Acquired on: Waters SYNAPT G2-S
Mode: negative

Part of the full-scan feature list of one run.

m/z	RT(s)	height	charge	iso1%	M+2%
204.029	114	4.4e4	-	-	-
123.008	114	7.8e3	-	-	-
107.050	114	7.3e3	-	-	-
187.006	114	7.3e3	-	-	-
216.980	115	7.8e4	-	-	-
258.990	115	4.9e4	1	9	-
302.031	115	4.3e4	-	-	-
202.017	115	2.5e4	-	-	-
272.057	115	2.4e4	-	-	-
409.076	115	1.3e4	-	-	-
276.052	115	1.3e4	-	-	-
324.070	115	1.1e4	-	-	-
137.024	115	7.7e3	-	-	-
179.034	115	7.2e3	-	-	-
407.061	115	6.1e3	-	-	-
222.076	115	5.3e3	-	-	-
274.037	115	5.2e3	-	-	-
415.083	115	5.0e3	-	-	-
315.069	116	2.5e4	1	14	-
238.073	116	1.4e4	-	-	-
285.058	116	1.0e4	-	-	-
203.996	116	6.0e3	-	-	-
188.985	117	2.0e6	1	5	3
109.029	117	2.4e5	1	4	-
286.000	117	3.9e4	-	-	-
181.049	118	4.0e4	1	9	-
187.006	118	9.2e3	-	-	-
371.094	118	8.7e3	-	-	-
135.044	118	4.7e3	-	-	-
274.091	119	1.4e4	-	-	-
593.142	119	7.1e3	1	33	-
304.047	119	6.8e3	-	-	-
399.089	119	6.7e3	-	-	-
330.029	119	6.5e3	-	-	-
279.099	120	7.9e4	-	-	-
144.045	120	3.5e4	1	9	-
324.069	120	1.8e4	1	15	-
303.015	120	1.6e4	-	-	-
188.034	120	1.3e4	-	-	-
414.135	120	1.2e4	-	-	-
227.995	120	1.1e4	-	-	-
223.059	120	1.0e4	-	-	-
300.015	120	9.0e3	-	-	-
355.063	120	6.5e3	1	18	-
306.098	120	6.5e3	-	-	-
475.102	120	4.7e3	-	-	-
433.108	121	4.7e4	1	20	-
301.053	121	1.6e4	-	-	-
137.024	121	6.9e3	-	-	-
230.011	121	5.8e3	-	-	-
313.054	121	5.0e3	-	-	-
242.995	123	2.6e5	-	-	-
285.059	123	9.8e4	1	10	-
261.005	123	8.3e4	1	9	-
247.026	123	7.1e4	1	8	-
163.039	123	7.0e4	1	9	-
621.100	123	1.0e4	1	22	-
156.066	123	8.4e3	-	-	-
167.070	123	8.0e3	-	-	-
222.076	123	7.3e3	-	-	-
244.991	123	7.2e3	-	-	-
278.104	123	6.4e3	-	-	-
329.085	123	6.1e3	-	-	-
273.005	124	3.7e5	1	8	2
336.069	124	1.5e5	-	-	-
193.049	124	8.0e4	1	9	-
242.047	124	2.2e4	-	-	-
175.024	124	1.7e4	1	6	15
113.024	124	1.4e4	-	-	-
134.036	124	8.0e3	-	-	-
178.026	124	6.6e3	-	-	-
190.053	124	5.0e3	1	11	-
172.991	125	6.7e5	1	5	3
275.021	125	1.1e5	1	8	4
272.057	125	4.6e4	-	-	-
230.995	125	4.5e4	-	-	-
160.040	125	2.8e4	1	8	-
151.039	125	1.7e4	-	-	-
293.121	125	1.2e4	1	10	-
293.013	125	7.8e3	-	-	-
135.044	125	7.1e3	-	-	-
333.026	125	7.1e3	-	-	-
292.084	125	4.5e3	-	-	-
258.990	126	8.9e4	1	7	4
158.081	126	4.5e4	1	8	-
341.084	126	2.2e4	1	14	-
179.034	126	2.2e4	1	8	-
582.082	126	1.6e4	1	24	-
270.990	126	1.2e4	-	-	-
233.011	126	9.9e3	-	-	-
162.055	126	5.2e3	-	-	-
364.013	126	5.2e3	1	13	-
175.060	127	4.9e4	-	-	-
115.039	127	7.8e3	-	-	-
455.063	127	6.4e3	-	-	-
206.044	127	4.9e3	-	-	-
245.011	128	5.4e6	1	8	4
165.055	128	1.7e5	1	7	-
121.065	128	2.9e4	1	9	-
246.990	128	1.6e4	1	7	4
239.995	128	1.6e4	1	10	-
513.007	128	1.4e4	1	18	12
245.476	128	8.2e3	-	-	-
119.050	128	8.0e3	1	10	-
294.099	128	7.1e3	1	17	-
245.524	128	6.9e3	-	-	-
269.064	128	6.1e3	-	-	-
528.980	128	5.2e3	1	23	-
203.001	129	1.6e4	-	-	-
491.026	129	1.1e4	1	22	14
324.966	129	8.7e3	1	11	11
291.100	129	8.0e3	-	-	-
689.176	130	6.2e4	-	-	-
252.086	130	3.4e4	1	12	-
305.067	130	2.4e4	1	11	-
281.112	130	5.2e3	-	-	-
387.162	131	6.1e4	1	16	3
215.000	131	5.0e4	1	8	4
633.177	131	1.1e4	1	25	12
129.055	131	4.6e3	-	-	-
204.980	132	8.6e4	1	6	4
308.096	132	6.8e4	-	-	-
158.081	132	1.6e4	-	-	-
261.086	132	9.5e3	-	-	-
125.024	132	8.5e3	1	6	-
403.193	132	5.9e3	1	22	-
709.097	132	5.8e3	-	-	-
230.102	132	5.2e3	-	-	-
242.995	134	2.9e4	1	10	3
163.039	134	6.5e3	-	-	-
479.998	134	4.9e3	-	-	-
399.161	136	1.6e4	1	19	-
431.187	136	4.6e3	-	-	-
212.001	137	9.1e5	1	6	3
178.050	137	6.1e5	1	7	-
188.985	137	2.5e5	1	5	3
230.995	137	1.3e5	1	8	3
134.060	137	1.2e5	1	7	-
364.136	137	3.1e4	-	-	-
109.029	137	3.0e4	1	6	-
269.112	137	3.0e4	-	-	-
319.137	137	1.6e4	1	11	-
222.079	137	9.1e3	-	-	-
151.039	137	9.0e3	1	11	-
210.076	137	8.9e3	-	-	-
132.045	137	7.0e3	1	12	-
250.070	137	5.2e3	-	-	-
500.127	137	4.9e3	-	-	-
429.077	138	2.9e5	1	17	3
253.049	138	1.0e5	1	12	-
404.188	138	9.1e4	1	16	3
642.083	138	4.0e4	1	30	-
175.024	138	2.2e4	1	6	2
242.011	138	1.4e4	1	12	-
287.020	138	1.1e4	-	-	-
113.024	138	1.1e4	1	5	-
415.156	138	6.2e3	1	20	-
617.193	138	5.9e3	1	30	-
162.055	138	4.7e3	1	14	-
295.127	139	2.6e5	1	11	-
508.133	139	6.8e3	-	-	-
401.177	140	7.1e4	1	17	-
459.088	140	2.8e4	1	22	-
332.078	140	2.2e4	1	13	6
283.058	140	6.9e3	-	-	-
708.118	141	3.4e4	-	-	-
387.162	141	3.0e4	-	-	-
129.055	141	1.2e4	-	-	-
348.083	142	1.7e5	1	10	-
495.113	142	2.0e4	-	-	-
741.127	142	8.6e3	-	-	-
314.096	142	4.9e3	-	-	-
371.131	143	7.9e4	-	-	-
222.025	143	6.5e4	-	-	-
213.075	143	9.5e3	-	-	-
584.136	143	5.0e3	-	-	-
404.187	145	2.5e5	1	15	2
617.192	145	1.2e4	-	-	-
403.191	145	9.5e3	-	-	-
650.201	145	6.3e3	-	-	-
236.057	145	5.7e3	1	11	-
180.065	146	1.2e4	-	-	-
625.131	146	9.8e3	1	29	8
301.137	146	8.9e3	-	-	-
415.155	146	7.7e3	1	18	-
250.070	147	5.4e4	-	-	-
275.020	147	7.2e3	1	14	-
295.127	148	1.1e4	-	-	-
299.074	149	2.7e4	1	14	-
293.013	149	1.5e4	1	11	10
243.121	149	6.2e3	-	-	-
336.068	149	5.6e3	-	-	-
193.034	150	7.3e3	-	-	-
113.024	150	6.4e3	-	-	-
431.092	151	2.5e5	1	16	3
863.189	151	6.8e4	1	41	11
172.097	151	2.5e4	-	-	-
255.064	151	1.9e4	1	17	-
435.135	151	1.7e4	-	-	-
175.023	151	1.2e4	1	8	-
130.086	151	1.2e4	-	-	-
146.060	151	1.0e4	-	-	-
190.049	151	1.0e4	-	-	-
121.029	151	7.6e3	1	8	-
885.171	151	5.3e3	1	43	-
239.090	151	4.9e3	-	-	-
131.070	151	4.7e3	-	-	-
192.065	152	9.3e4	1	8	-
253.033	152	2.6e4	1	11	-
218.995	152	1.2e4	1	7	4
225.111	152	8.9e3	1	14	-
130.998	152	8.9e3	-	-	-
471.155	152	6.9e3	-	-	-
215.000	152	6.8e3	1	9	6
103.003	152	6.7e3	-	-	-
172.990	153	8.2e4	1	5	4
307.136	153	5.6e4	1	12	3
273.005	153	2.5e4	1	12	5
224.091	153	1.8e4	-	-	-
293.060	153	1.6e4	1	10	-
403.192	153	8.3e3	-	-	-
319.136	153	7.3e3	-	-	-
193.049	153	5.9e3	1	14	-
401.176	154	1.4e4	1	18	-
418.202	157	2.9e4	-	-	-
258.989	157	7.3e3	-	-	-
429.076	158	4.8e4	1	20	-
252.049	158	7.2e3	-	-	-
253.049	158	5.3e3	-	-	-
163.039	159	1.4e4	1	9	-
119.049	159	1.1e4	1	8	-
399.160	159	1.0e4	1	21	-
172.097	160	1.2e5	1	7	-
130.086	160	7.2e4	-	-	-
159.065	160	2.5e4	-	-	-
295.127	160	2.5e4	1	16	-
380.057	160	5.8e3	1	20	-
405.207	160	5.0e3	1	22	-
363.125	160	4.8e3	1	14	-
325.089	160	4.8e3	-	-	-
214.106	161	1.5e4	1	10	-
347.131	161	5.0e3	-	-	-
189.075	162	3.3e4	1	8	-
227.127	162	5.2e3	-	-	-
129.055	162	5.0e3	-	-	-
513.006	163	7.2e3	1	20	14
283.079	164	2.7e4	-	-	-
360.143	164	7.5e3	1	21	-
182.081	165	2.8e5	1	7	-
173.081	165	5.9e3	-	-	-
266.992	167	1.0e4	-	-	-
231.075	168	1.1e5	1	10	-
194.044	168	1.1e5	1	7	-
150.055	168	7.6e4	-	-	-
347.130	168	7.2e3	1	19	-
479.997	168	5.1e3	1	21	12
479.112	168	4.9e3	-	-	-
156.044	168	4.6e3	-	-	-
399.160	169	1.0e4	1	18	-
431.092	170	2.3e5	1	17	-
863.188	170	1.9e4	1	38	-
374.131	170	1.0e4	1	21	20
635.187	170	9.6e3	-	-	-
644.097	170	8.8e3	-	-	-
170.081	170	7.9e3	-	-	-
677.106	170	7.3e3	1	33	-
380.169	170	5.1e3	1	20	-
453.073	170	4.8e3	-	-	-
245.010	171	6.2e5	1	7	3
212.000	171	2.3e5	1	7	3
375.161	171	7.1e3	-	-	-
121.065	171	6.4e3	1	6	-
203.000	172	3.9e4	1	7	4
345.151	172	6.2e3	-	-	-
549.152	172	4.8e3	-	-	-
401.176	173	1.6e4	1	18	-
297.095	173	9.1e3	-	-	-
242.137	174	3.5e4	1	12	-
172.097	174	3.1e4	-	-	-
403.192	174	2.2e4	1	18	-
303.178	174	1.9e4	1	15	-
184.096	175	9.5e5	1	7	-
430.202	175	2.0e4	-	-	-
140.107	175	1.7e4	-	-	-
445.071	176	2.2e5	1	17	3
891.147	176	1.2e5	1	37	9
269.043	176	7.4e4	1	12	-
175.023	176	1.4e4	1	9	-
658.076	176	9.3e3	1	35	12
194.081	176	7.8e3	-	-	-
113.024	176	7.1e3	-	-	-
691.086	176	5.4e3	1	33	-
877.168	176	4.8e3	-	-	-
165.054	178	4.2e4	1	10	1
147.044	178	1.7e4	-	-	-
253.048	178	1.6e4	1	16	-
240.122	178	7.5e3	-	-	-
475.081	178	7.2e3	1	24	-
361.146	179	4.8e3	-	-	-
217.106	180	3.7e4	1	8	-
345.151	180	1.2e4	1	20	-
595.157	183	1.0e4	1	34	-
447.087	184	1.4e5	1	17	3
349.146	184	7.2e4	1	15	3
219.122	184	2.3e4	1	10	-
271.058	184	2.1e4	1	14	-
895.178	184	1.6e4	-	-	-
175.023	184	7.7e3	-	-	-
642.169	184	5.0e3	1	22	-
172.097	185	3.4e5	1	6	1
367.180	185	1.6e4	1	14	-
128.107	185	9.5e3	1	8	-
320.114	185	8.7e3	1	18	7
361.146	185	7.2e3	1	21	-
199.096	185	5.3e3	-	-	-
222.075	186	8.8e3	1	16	-
201.112	189	1.2e4	1	10	-
183.102	189	5.9e3	-	-	-
591.164	190	5.4e3	-	-	-
175.097	191	1.1e4	1	8	-
244.118	192	1.2e4	1	12	-
361.147	192	1.0e4	1	17	-
347.131	192	8.6e3	-	-	-
281.112	193	1.2e5	1	11	1
204.066	193	6.9e4	1	10	-
237.123	193	1.0e4	-	-	-
158.061	193	4.9e3	-	-	-
195.113	193	4.6e3	-	-	-
242.138	194	1.3e4	1	15	-
383.167	195	3.2e4	1	17	-
477.171	195	2.9e4	-	-	-
345.116	195	9.8e3	-	-	-
303.106	196	1.2e4	1	16	6
385.183	196	1.1e4	1	18	-
175.024	196	4.9e3	1	9	-
443.057	197	5.9e3	1	23	-
445.072	198	2.0e4	1	20	6
265.118	200	2.8e4	-	-	-
477.171	201	8.6e4	1	20	4
361.147	201	2.1e4	1	19	-
121.029	201	2.0e4	1	7	-
237.039	201	7.5e3	-	-	-
322.094	201	4.6e3	1	14	-
206.081	203	3.1e5	1	8	1
385.183	203	2.2e4	1	17	-
435.149	203	1.4e4	-	-	-
162.092	203	9.2e3	1	10	-
295.080	203	8.8e3	-	-	-
399.162	204	1.0e4	1	21	-
433.202	204	5.9e3	1	24	-
347.168	205	5.0e3	1	20	-
797.382	206	5.0e3	1	42	10
325.138	208	4.4e4	1	14	-
266.138	208	9.1e3	1	17	-
387.198	209	3.0e5	1	16	2
449.104	209	9.7e4	1	19	4
837.306	209	3.6e4	1	37	12
273.075	209	3.3e4	1	13	2
775.400	209	3.1e4	1	38	9
899.212	209	7.3e3	-	-	-
471.085	209	4.9e3	1	20	-
201.112	211	5.8e3	1	13	-
445.072	212	7.5e3	1	24	-
363.162	212	5.8e3	1	17	6
277.127	213	7.6e3	-	-	-
447.088	214	1.8e4	1	20	-
242.138	214	5.8e3	1	14	-
385.182	215	7.0e3	1	20	-
325.090	216	1.2e4	1	16	4
593.179	216	8.0e3	1	31	-
144.045	217	6.2e4	1	7	-
306.135	217	9.0e3	1	14	-
383.167	217	6.6e3	1	19	-
210.075	218	6.0e3	-	-	-
239.127	218	5.1e3	-	-	-
216.123	219	4.1e4	1	9	-
277.127	219	1.2e4	1	11	-
116.035	219	1.2e4	-	-	-
449.103	220	1.1e4	1	22	-
417.113	222	2.5e5	1	17	3
835.230	222	4.5e4	1	39	-
857.212	222	7.5e3	1	43	-
204.065	225	6.0e5	1	9	1
160.075	225	2.0e5	1	8	1
431.116	225	4.6e4	1	20	-
103.054	225	1.7e4	1	7	-
130.065	225	1.5e4	1	9	-
132.081	225	1.2e4	1	11	-
355.098	225	8.9e3	1	13	-
652.149	225	8.8e3	1	43	9
289.162	225	7.0e3	-	-	-
187.006	225	6.0e3	1	12	6
117.070	226	7.8e3	-	-	-
327.104	226	6.8e3	-	-	-
295.126	227	3.5e4	1	13	-
447.087	227	2.7e4	1	21	-
389.212	227	1.5e4	1	21	2
203.000	228	1.5e4	-	-	-
644.163	228	7.0e3	1	28	-
417.113	230	6.3e5	1	17	2
